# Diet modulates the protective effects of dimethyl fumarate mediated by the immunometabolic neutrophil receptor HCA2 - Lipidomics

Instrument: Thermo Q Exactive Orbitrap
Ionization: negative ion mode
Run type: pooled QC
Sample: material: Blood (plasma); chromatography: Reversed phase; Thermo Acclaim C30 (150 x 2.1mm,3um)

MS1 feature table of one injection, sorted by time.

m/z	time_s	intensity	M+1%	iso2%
824.6644	921	8.0e4	-	-
898.5830	921	4.1e4	-	-
804.5947	924	7.0e5	53	-
824.5809	924	6.2e5	54	-
892.5681	924	2.7e5	61	-
960.5561	924	2.6e5	51	-
1484.9201	924	2.2e5	76	39
1028.5444	924	1.6e5	49	-
872.5827	924	1.3e5	53	-
950.5667	924	1.1e5	-	-
734.4991	924	9.1e4	-	-
794.6082	924	9.0e4	-	-
1164.5185	924	8.5e4	86	-
927.5773	924	6.5e4	-	-
1232.5023	924	6.3e4	-	-
940.5706	924	6.2e4	-	-
1008.5537	924	5.5e4	-	-
1076.5438	924	4.4e4	-	-
872.6855	926	8.2e5	47	13
964.6333	926	5.6e5	52	16
910.6573	926	5.3e5	53	-
750.5463	926	4.9e5	45	-
664.5903	926	3.8e5	55	-
968.7135	926	3.7e5	66	17
1076.8366	926	3.6e5	72	28
842.6743	926	2.7e5	52	-
618.5840	926	2.6e5	46	-
765.6056	926	1.7e5	-	-
1032.6203	926	1.6e5	58	-
944.5580	926	1.5e5	50	105
910.5981	926	1.5e5	51	94
1036.7012	926	1.4e5	-	-
978.6449	926	1.2e5	59	-
1096.5307	926	1.2e5	56	-
882.5806	926	1.1e5	65	-
620.5996	926	9.4e4	-	-
905.6835	926	9.2e4	-	-
654.5616	926	9.0e4	-	-
886.6161	926	8.7e4	-	-
1100.6083	926	8.3e4	56	-
943.6420	926	7.8e4	-	-
1168.5969	926	5.2e4	-	-
311.2021	926	4.1e4	-	-
1411.5359	926	3.7e4	-	-
814.6792	928	6.6e5	50	16
866.6294	928	2.8e5	62	-
890.6298	928	1.4e5	58	-
850.6520	928	1.1e5	-	-
934.6161	928	8.2e4	47	-
852.6510	928	8.0e4	-	-
1347.6065	928	8.0e4	66	-
1046.6335	928	7.4e4	43	-
880.6908	928	6.6e4	60	-
1003.6082	928	5.9e4	58	-
857.7632	928	5.7e4	-	-
1282.5864	928	5.6e4	-	-
962.6484	928	5.1e4	-	-
1114.6206	928	4.8e4	-	-
1002.6063	928	4.3e4	-	-
1061.6404	931	7.9e5	57	42
994.6558	931	6.4e5	56	28
1197.6148	931	4.2e5	65	42
1130.6306	931	3.5e5	70	27
912.6716	931	3.0e5	-	-
1333.5888	931	2.5e5	59	48
894.6618	931	2.0e5	58	-
1469.5651	931	1.2e5	68	59
1051.6100	931	8.9e4	-	-
1255.5704	931	7.4e4	-	-
1280.6207	931	6.0e4	-	-
1323.5577	931	5.5e4	-	-
841.6173	931	5.4e4	-	-
1391.5455	931	4.9e4	-	-
1139.5834	931	4.9e4	-	-
1943.3019	931	4.3e4	87	-
908.6785	931	4.0e4	-	-
1009.6773	931	3.6e4	-	-
1147.6207	931	3.5e4	-	-
1265.6013	934	3.4e5	61	43
1401.5760	934	2.0e5	54	44
814.5995	934	1.7e5	48	-
1161.7377	934	9.7e4	69	25
1537.5530	934	9.2e4	71	-
1415.5946	934	7.1e4	63	45
666.6056	934	6.4e4	56	-
1605.5392	934	6.4e4	77	65
1214.5992	934	6.4e4	67	-
944.6753	934	5.8e4	56	-
1483.5813	934	5.7e4	67	54
980.6613	934	5.6e4	-	-
1325.5652	934	4.9e4	-	-
1079.6323	934	4.5e4	-	-
1071.5950	934	4.1e4	75	-
1207.5725	934	3.8e4	-	-
1673.5322	934	3.8e4	-	-
1459.5344	934	3.8e4	-	-
1213.6440	934	3.7e4	-	-
1011.6454	934	3.6e4	-	-
1551.5706	936	3.8e4	93	-
1187.7535	937	6.1e4	85	-
805.5814	937	5.6e4	-	-
673.3776	937	4.7e4	66	-
1123.6107	937	3.9e4	-	-
1527.5227	937	3.9e4	72	-
1393.5567	937	3.6e4	-	-
668.6207	937	3.6e4	-	-
527.4814	939	1.5e5	-	-
1564.9088	939	1.3e5	84	53
1383.8744	939	1.1e5	82	32
792.5944	939	1.1e5	45	-
1632.8946	939	7.4e4	-	-
1451.8602	939	5.5e4	73	-
957.7422	939	4.4e4	-	-
589.9024	939	3.6e4	-	-
640.5912	940	1.2e5	44	-
842.6309	940	5.9e4	-	-
714.8452	940	5.3e4	-	-
822.6039	940	4.7e4	-	-
700.6044	942	6.4e5	-	-
806.6103	942	6.4e5	52	-
864.6150	942	1.9e5	49	-
1075.6578	942	1.4e5	57	32
804.5787	942	1.1e5	-	-
754.6598	942	1.0e5	55	-
1143.6452	942	1.0e5	73	-
778.6205	942	9.5e4	59	-
1211.6327	942	8.9e4	70	-
794.6081	942	7.1e4	-	-
594.5853	942	6.9e4	-	-
1022.6331	942	6.8e4	48	-
826.5303	942	4.9e4	-	-
1004.7290	942	4.5e4	-	-
794.5708	942	3.5e4	-	-
886.6576	945	6.2e5	59	15
727.6235	945	4.0e5	43	11
939.6832	945	2.8e5	53	19
752.5628	945	2.3e5	45	14
1007.6709	945	1.6e5	50	-
637.5915	945	1.6e5	-	-
874.5983	945	1.4e5	55	-
726.5476	945	1.3e5	46	-
970.7310	945	1.2e5	75	-
811.6722	945	1.2e5	-	-
703.6077	945	8.3e4	-	-
942.5849	945	7.3e4	58	25
1039.7238	945	6.8e4	-	-
654.5824	945	6.1e4	-	-
591.5865	945	6.1e4	-	-
944.7160	945	6.0e4	-	-
828.5319	945	5.4e4	58	-
958.8115	945	5.1e4	-	-
1090.6220	945	4.5e4	66	-
826.6375	945	4.4e4	-	-
1105.6259	945	4.2e4	-	-
1078.5602	945	4.1e4	-	-
1158.6069	945	3.8e4	71	-
854.6765	947	7.3e5	57	-
782.6101	947	5.6e5	50	12
833.6784	947	5.4e5	48	14
678.6075	947	3.8e5	46	12
808.6704	947	3.1e5	52	-
632.6010	947	2.6e5	43	-
1036.7562	947	2.2e5	65	20
695.5975	947	1.3e5	42	-
901.6658	947	1.3e5	50	-
668.5783	947	1.2e5	-	-
954.6456	947	1.1e5	60	-
850.5981	947	1.1e5	58	-
990.7496	947	9.7e4	54	-
922.6594	947	9.7e4	58	-
1104.7433	947	8.9e4	45	-
969.6534	947	7.0e4	58	-
918.5870	947	6.2e4	53	-
986.5742	947	6.0e4	-	-
924.6754	947	5.6e4	-	-
1038.7154	947	4.0e4	-	-
1172.7301	947	3.9e4	-	-
812.6656	949	3.1e5	44	-
856.6247	949	1.6e5	59	21
892.6468	949	1.1e5	45	-
773.6556	949	8.1e4	56	-
744.5945	949	7.9e4	52	-
918.6630	949	5.2e4	65	-
885.7133	949	4.8e4	-	-
1037.6405	949	4.6e4	-	-
646.6169	949	4.5e4	63	-
670.5797	949	4.4e4	-	-
928.8378	949	4.3e4	-	-
816.6154	951	4.3e5	46	-
884.6030	951	9.0e4	45	-
875.6572	951	5.0e4	-	-
662.6124	951	4.2e4	-	-
924.6154	951	3.8e4	-	-
674.5882	953	8.2e5	45	38
701.6076	953	6.1e5	43	-
752.6042	953	1.3e5	49	-
800.5176	953	9.2e4	-	-
802.5161	953	7.3e4	-	-
798.5983	953	4.4e4	-	-
728.6452	955	1.8e5	47	-
932.7949	955	1.1e5	76	-
945.6901	955	1.0e5	-	-
790.6003	955	9.7e4	50	-
817.6789	955	6.3e4	-	-
698.6319	955	5.9e4	-	-
768.5538	955	4.8e4	-	-
877.7038	957	5.9e5	53	13
958.6843	957	3.1e5	53	19
780.5940	957	2.5e5	51	-
830.6742	957	2.2e5	-	-
606.5844	957	1.9e5	49	-
880.6676	957	1.7e5	54	51
794.6074	957	1.3e5	60	-
946.6918	957	1.3e5	62	-
1059.5968	957	1.1e5	59	-
784.6693	957	1.1e5	-	-
1026.6733	957	1.0e5	57	-
1195.5702	957	9.6e4	50	-
1263.5581	957	7.7e4	63	-
669.5808	957	7.3e4	-	-
1162.6521	957	6.6e4	-	-
1025.6781	957	5.8e4	-	-
1013.6794	957	5.6e4	85	-
786.6006	957	5.4e4	-	-
1331.5450	957	5.3e4	-	-
1179.5969	957	5.1e4	-	-
2000.3035	957	4.9e4	-	-
848.5807	957	4.8e4	-	-
2327.2194	957	3.8e4	-	-
1081.6664	957	3.7e4	-	-
1595.5426	957	3.7e4	-	-
1185.6156	960	8.2e5	59	21
652.5900	960	3.1e5	43	-
868.6902	960	2.8e5	-	-
1646.3543	960	2.0e5	117	55
1039.6123	960	1.9e5	55	44
971.6244	960	1.9e5	54	45
903.6373	960	1.9e5	60	53
995.6673	960	1.8e5	58	-
1131.6431	960	1.8e5	55	-
1063.6557	960	1.8e5	62	-
1782.3261	960	1.8e5	100	61
1199.6314	960	1.7e5	57	-
1714.3400	960	1.7e5	114	65
1850.3135	960	1.6e5	105	72
1986.2868	960	1.4e5	82	54
862.6688	960	1.4e5	56	-
1335.6058	960	1.4e5	67	-
928.6832	960	1.4e5	27	-
1918.3028	960	1.3e5	109	59
991.6097	960	1.3e5	64	-
686.4250	960	1.2e5	-	-
822.6860	960	1.1e5	38	-
2054.2733	960	1.1e5	104	60
1270.5880	960	9.4e4	52	-
1379.5486	960	9.1e4	68	61
889.7061	960	9.0e4	-	-
1127.5854	960	8.8e4	56	-
2122.2625	960	8.7e4	101	70
1338.5763	960	7.6e4	73	-
642.5619	960	7.2e4	-	-
1221.8217	960	7.2e4	84	-
874.6577	960	6.4e4	-	-
994.7320	960	5.9e4	-	-
1094.6640	960	5.5e4	-	-
1111.6071	960	5.5e4	-	-
840.6152	960	5.4e4	-	-
1247.5820	960	5.3e4	-	-
1005.6231	960	4.9e4	-	-
1229.6386	960	4.7e4	68	-
1399.5310	960	4.7e4	-	-
1315.5689	960	4.6e4	-	-
1365.6144	960	4.5e4	-	-
975.6371	960	4.1e4	-	-
2258.2288	960	4.0e4	126	-
853.6425	960	3.8e4	-	-
1253.6016	963	6.0e5	64	20
1321.5894	963	4.8e5	55	22
1457.5647	963	2.3e5	65	29
866.6308	963	2.3e5	46	-
1267.6178	963	1.6e5	70	-
896.6771	963	1.6e5	51	-
1175.5860	963	1.5e5	56	49
836.6536	963	1.4e5	66	-
728.5611	963	1.4e5	55	-
1403.5933	963	1.4e5	59	-
1243.5739	963	1.3e5	57	54
1066.6280	963	1.2e5	65	-
930.6552	963	1.2e5	47	-
998.6428	963	1.1e5	48	-
744.5576	963	1.1e5	46	-
1539.5695	963	9.9e4	57	-
868.6443	963	9.1e4	-	-
1447.5351	963	8.1e4	54	71
2191.2495	963	7.7e4	-	-
1406.5658	963	6.8e4	62	-
740.6437	963	6.8e4	48	-
1470.3688	963	6.7e4	-	-
1607.5584	963	6.3e4	74	-
936.6753	963	5.3e4	59	-
898.5930	963	5.1e4	-	-
1474.5514	963	4.9e4	-	-
796.6236	963	4.6e4	-	-
636.5966	963	4.1e4	-	-
957.6907	963	4.0e4	-	-
1389.5769	964	3.2e5	61	28
1525.5526	964	1.8e5	63	29
1107.6001	964	1.7e5	55	43
694.6370	964	1.2e5	55	-
1134.6172	964	1.1e5	57	-
1471.5821	964	1.1e5	64	-
1593.5412	964	1.0e5	76	-
1311.5601	964	9.9e4	67	57
1202.6036	964	9.0e4	68	-
1661.5294	964	7.7e4	59	-
1515.5232	964	5.9e4	63	60
1161.6528	964	4.9e4	-	-
934.6167	964	4.4e4	-	-
541.4643	966	6.4e4	-	-
1675.5459	966	3.9e4	76	-
1583.5060	966	3.7e4	-	-
858.6389	967	5.9e4	-	-
1180.7972	967	3.8e4	-	-
920.6766	969	1.1e5	55	-
714.6271	969	7.2e4	56	-
876.6144	970	2.7e5	60	-
668.6225	970	1.7e5	53	-
1284.5375	970	4.7e4	57	-
704.5997	970	4.0e4	-	-
978.6521	972	3.4e5	63	20
886.7019	972	2.8e5	47	16
944.6021	972	1.7e5	52	14
856.6923	972	1.7e5	-	-
1012.5893	972	1.3e5	53	-
1090.8535	972	1.2e5	77	33
1046.6408	972	1.0e5	69	-
1080.5752	972	9.3e4	68	-
770.6096	972	7.6e4	-	-
1148.5660	972	7.3e4	61	-
1114.6287	972	6.4e4	-	-
968.5986	972	6.3e4	55	-
730.5782	972	6.0e4	-	-
924.6140	972	5.8e4	-	-
1216.5498	972	5.8e4	57	-
956.6558	972	5.3e4	-	-
1182.6140	972	4.5e4	-	-
1036.5856	972	4.4e4	89	-
926.6151	972	4.3e4	-	-
1104.5740	972	4.2e4	-	-
828.6976	975	8.3e5	55	16
782.6107	975	4.3e5	43	-
942.6907	975	3.1e5	54	12
678.6078	975	2.2e5	49	15
864.6751	975	2.0e5	60	54
632.6014	975	1.6e5	41	25
924.6748	975	1.2e5	-	-
850.5986	975	9.8e4	53	-
900.6103	975	9.8e4	61	-
1010.6783	975	8.2e4	56	-
894.6642	975	8.1e4	53	-
695.5977	975	6.8e4	-	-
668.5796	975	6.6e4	-	-
1056.7449	975	6.6e4	83	-
896.5981	975	5.8e4	-	-
986.5738	975	5.1e4	-	-
964.5856	975	4.9e4	-	-
918.5872	975	4.9e4	-	-
956.7103	975	4.0e4	-	-
992.6636	975	4.0e4	-	-
1100.5588	975	3.9e4	-	-
756.5953	977	6.2e5	44	-
824.5828	977	1.3e5	50	-
693.5498	977	1.2e5	59	-
860.8519	977	1.0e5	-	-
928.8394	977	8.0e4	-	-
892.5702	977	6.9e4	-	-
384.9360	977	6.5e4	-	-
960.5597	977	5.9e4	-	-
1028.5478	977	5.3e4	-	-
996.8256	977	5.2e4	-	-
942.8546	977	5.1e4	-	-
466.9393	977	5.0e4	-	-
530.8676	977	3.8e4	-	-
1096.5357	977	3.6e4	-	-
588.8997	979	3.7e5	12	-
520.9117	979	3.2e5	10	-
656.8879	979	2.8e5	13	-
724.8759	979	2.2e5	15	-
602.9155	979	1.6e5	14	-
792.8637	979	1.6e5	14	-
452.9242	979	1.3e5	-	-
670.9038	979	1.2e5	-	-
738.8912	979	1.1e5	-	-
578.8719	979	1.0e5	-	-
806.8789	979	9.5e4	-	-
646.8588	979	8.4e4	-	-
714.8462	979	7.2e4	-	-
510.8830	979	7.1e4	-	-
1510.9421	979	7.1e4	82	41
874.8677	979	6.6e4	-	-
